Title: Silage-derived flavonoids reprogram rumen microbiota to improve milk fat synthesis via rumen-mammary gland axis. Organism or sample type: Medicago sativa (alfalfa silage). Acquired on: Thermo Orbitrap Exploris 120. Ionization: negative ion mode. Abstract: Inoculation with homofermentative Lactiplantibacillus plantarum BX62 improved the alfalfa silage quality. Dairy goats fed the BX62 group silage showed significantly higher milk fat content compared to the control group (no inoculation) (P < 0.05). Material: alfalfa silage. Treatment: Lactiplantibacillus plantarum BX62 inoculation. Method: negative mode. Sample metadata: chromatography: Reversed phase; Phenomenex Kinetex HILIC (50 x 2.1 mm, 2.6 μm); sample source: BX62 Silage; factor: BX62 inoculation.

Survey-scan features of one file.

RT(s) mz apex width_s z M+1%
322 433.234 2.3e6 3 1 30
322 697.477 2.1e6 3 1 34
322 941.681 1.9e6 3 1 60
322 741.469 1.8e6 3 1 39
322 739.526 1.8e6 3 1 47
322 414.284 1.7e6 3 1 38
322 743.483 1.7e6 3 1 49
322 1153.538 1.7e6 5 1 66
322 931.697 1.3e6 3 1 52
322 91.060 1.1e6 3 - -
322 236.055 1.0e6 3 - -
322 82.834 1.0e6 3 - -
322 741.540 9.8e5 3 - -
322 871.557 9.5e5 4 1 51
322 853.474 3.1e6 5 1 52
322 847.556 2.3e6 3 1 42
322 569.477 1.8e6 3 1 49
322 321.209 1.5e6 6 - -
322 733.499 1.2e6 4 - -
322 803.495 9.6e5 6 - -
322 96.960 9.5e5 5 - -
323 297.242 3.9e6 5 1 21
323 563.502 3.2e6 2 1 43
323 381.172 1.5e6 3 1 35
323 317.224 5.2e6 2 1 19
323 401.198 1.2e6 6 - -
323 391.250 1.1e6 9 - -
324 393.276 1.9e6 3 1 24
324 647.442 2.0e6 4 1 39
324 612.474 2.5e6 3 1 47
324 583.412 1.7e6 3 1 36
324 594.463 1.3e6 3 1 32
324 499.354 1.3e6 2 1 30
324 459.346 1.2e6 4 1 36
324 495.323 1.1e6 4 1 35
325 307.263 1.6e6 3 1 21
325 610.430 9.8e5 4 - -
325 599.524 2.0e6 3 1 40
325 597.427 1.0e6 3 1 39
326 363.265 6.3e6 4 1 23
326 390.285 2.5e6 3 1 22
326 326.268 1.0e6 5 - -
326 80.128 1.4e6 1 - -
326 80.017 1.1e6 1 - -
326 165.040 2.0e6 3 - -
326 82.908 1.5e6 2 - -
326 313.077 1.2e6 3 1 27
327 79.906 2.3e6 2 - -
327 629.283 1.2e6 12 1 40
327 1025.491 1.2e6 9 1 56
327 633.365 5.8e6 15 1 37
327 375.183 2.1e6 10 1 21
327 609.428 1.0e6 4 - -
327 369.274 1.0e6 6 1 26
328 590.490 1.3e6 4 1 38
328 354.300 4.4e6 4 1 21
328 390.276 2.6e6 4 1 24
328 630.485 2.1e6 4 - -
329 269.247 8.2e6 3 1 18
329 417.295 1.5e6 4 1 26
330 426.299 2.4e6 5 - -
330 509.338 1.7e6 3 1 31
330 312.253 1.7e6 5 1 22
330 489.295 1.6e6 4 1 29
330 431.311 6.9e6 3 1 21
330 468.240 2.4e6 4 1 35
330 384.274 1.6e6 5 1 24
330 462.276 1.5e6 5 1 37
330 694.506 1.4e6 4 1 50
330 392.242 1.5e6 5 1 26
330 528.298 1.3e6 3 1 37
330 574.458 1.0e6 3 - -
330 662.504 1.0e6 3 1 49
330 430.307 9.5e5 4 - -
331 365.162 2.6e6 9 - -
331 461.183 3.2e6 8 1 26
331 687.340 1.9e6 8 1 41
331 499.162 1.8e6 7 1 25
332 76.165 1.6e6 12 - -
332 90.723 1.4e6 6 - -
332 295.263 1.1e6 3 1 22
333 287.222 4.0e6 12 1 22
333 612.446 1.7e6 3 1 47
333 763.352 1.0e6 14 1 61
333 611.443 1.9e6 4 - -
333 638.462 1.6e6 4 1 43
333 593.432 1.5e6 3 1 40
334 895.393 7.9e6 13 1 51
334 748.474 1.9e6 7 1 43
334 356.279 2.5e6 6 - -
334 479.222 1.4e6 3 1 40
335 941.201 1.1e6 3 1 74
335 862.677 4.4e6 5 1 58
335 687.434 1.4e6 4 1 27
336 894.683 3.9e6 5 1 63
336 319.240 3.4e6 3 1 18
336 567.534 1.7e6 2 1 43
337 383.188 4.2e6 3 1 26
337 668.417 2.6e6 4 1 42
337 686.428 2.5e6 5 - -
337 838.482 7.3e6 12 - -
337 90.723 1.8e6 6 - -
337 609.272 4.9e6 8 1 35
337 583.314 2.5e6 7 1 31
337 665.355 1.9e6 10 1 38
337 607.350 1.4e6 13 - -
337 551.284 1.3e6 8 1 32
337 585.257 1.1e6 10 1 33
337 88.353 9.4e5 3 - -
339 572.478 1.5e6 4 1 39
339 511.354 1.4e6 3 1 30
340 847.485 3.4e6 13 1 54
340 159.978 2.4e6 19 - -
340 139.006 1.3e6 23 - -
340 625.458 1.0e6 6 1 52
340 402.300 5.3e6 4 1 25
340 438.276 3.6e6 3 1 30
340 613.458 2.2e6 4 1 41
340 465.295 2.0e6 4 1 21
340 279.126 2.0e6 8 - -
340 502.225 1.9e6 4 1 41
340 675.375 9.5e5 8 1 38
340 515.263 4.5e6 8 1 36
340 719.362 4.0e6 8 1 46
340 831.490 3.7e6 17 1 47
340 657.365 2.3e6 12 1 32
340 623.287 2.3e6 10 1 40
340 845.424 1.6e6 19 - -
340 811.419 1.2e6 19 1 61
340 847.437 1.0e6 18 - -
341 609.391 6.8e6 3 1 40
341 527.287 5.4e6 8 1 26
341 813.434 2.2e6 15 1 58
341 636.410 1.7e6 3 1 41
341 745.287 1.5e6 9 1 47
341 785.403 6.2e6 19 1 51
341 633.435 2.3e6 4 1 40
342 339.325 1.3e6 5 - -
342 640.477 1.1e6 9 - -
342 158.966 9.8e5 10 - -
343 809.494 2.1e6 4 1 52
343 836.512 1.0e6 3 - -
344 656.353 3.6e6 9 - -
344 327.253 1.2e6 7 1 22
345 200.858 4.1e6 12 - -
345 452.276 2.2e6 16 - -
345 161.913 1.8e6 15 - -
345 258.900 1.5e6 12 - -
345 158.982 1.1e6 8 - -
345 114.934 1.8e6 20 - -
347 118.926 9.4e5 20 - -
347 98.939 7.4e6 20 - -
347 671.464 6.5e6 8 1 40
347 160.973 5.1e6 20 - -
347 699.494 4.3e6 6 1 43
347 102.932 3.7e6 22 - -
347 117.928 3.7e6 20 - -
347 697.477 2.4e6 7 1 36
347 76.165 2.3e6 7 - -
347 661.479 2.0e6 7 1 45
347 99.925 1.8e6 19 - -
347 467.292 1.8e6 4 1 28
347 660.467 1.1e6 7 - -
347 715.524 7.8e6 7 1 37
347 695.463 6.1e6 7 1 45
347 431.315 3.6e6 4 1 33
347 693.447 3.2e6 7 1 42
347 669.447 3.1e6 7 1 29
347 561.427 2.6e6 4 1 38
347 683.463 2.1e6 7 1 44
347 494.311 2.1e6 4 1 28
347 473.281 1.9e6 8 1 34
347 135.894 1.8e6 9 - -
347 879.399 1.8e6 12 1 51
347 691.432 1.3e6 7 1 42
347 739.527 1.2e6 4 1 46
347 710.484 1.1e6 9 - -
348 297.279 7.0e6 4 1 23
348 635.451 5.2e6 5 1 42
348 611.406 5.0e6 5 1 36
348 649.458 2.2e6 8 - -
348 588.446 1.5e6 4 1 40
348 925.404 1.5e6 9 1 51
348 577.482 1.2e6 11 - -
348 638.426 9.8e5 5 1 53
348 136.891 4.7e6 9 - -
348 525.451 2.6e6 6 1 36
349 615.494 3.9e6 7 1 37
349 158.968 1.0e6 6 - -
349 588.474 5.9e6 7 - -
349 590.472 1.9e6 7 1 35
351 194.905 5.0e6 4 - -
351 216.853 3.5e6 5 - -
351 589.478 2.4e6 7 - -
351 107.923 1.6e6 3 - -
351 103.003 3.4e6 9 - -
351 1027.508 1.6e6 5 1 58
351 417.200 1.6e6 3 2 42
351 478.292 1.6e6 9 - -
351 359.177 1.5e6 3 2 33
351 112.985 1.4e6 17 - -
352 253.034 4.1e6 10 1 11
352 418.209 1.3e6 3 2 50
352 390.299 1.2e6 3 1 34
352 269.211 2.2e6 3 1 19
352 257.211 1.8e6 4 1 15
352 477.393 1.5e6 5 1 32
352 282.251 1.0e6 6 - -
352 182.988 9.7e5 10 - -
353 293.211 6.1e6 5 1 19
353 243.196 2.1e6 4 - -
353 315.253 1.4e6 5 1 18
353 444.311 1.1e6 4 1 25
353 160.935 1.8e6 3 - -
353 673.504 1.7e6 11 - -
354 712.479 6.8e6 7 1 49
354 491.255 1.4e6 8 - -
354 809.393 1.1e6 2 1 52
354 146.965 9.4e5 4 - -
354 329.065 7.9e6 4 1 21
354 612.519 1.9e6 9 1 43
354 301.034 1.5e6 7 1 17
355 591.260 1.8e6 7 1 40
355 313.237 1.1e6 7 - -
355 311.222 1.0e6 7 - -
357 715.036 1.9e6 4 - -
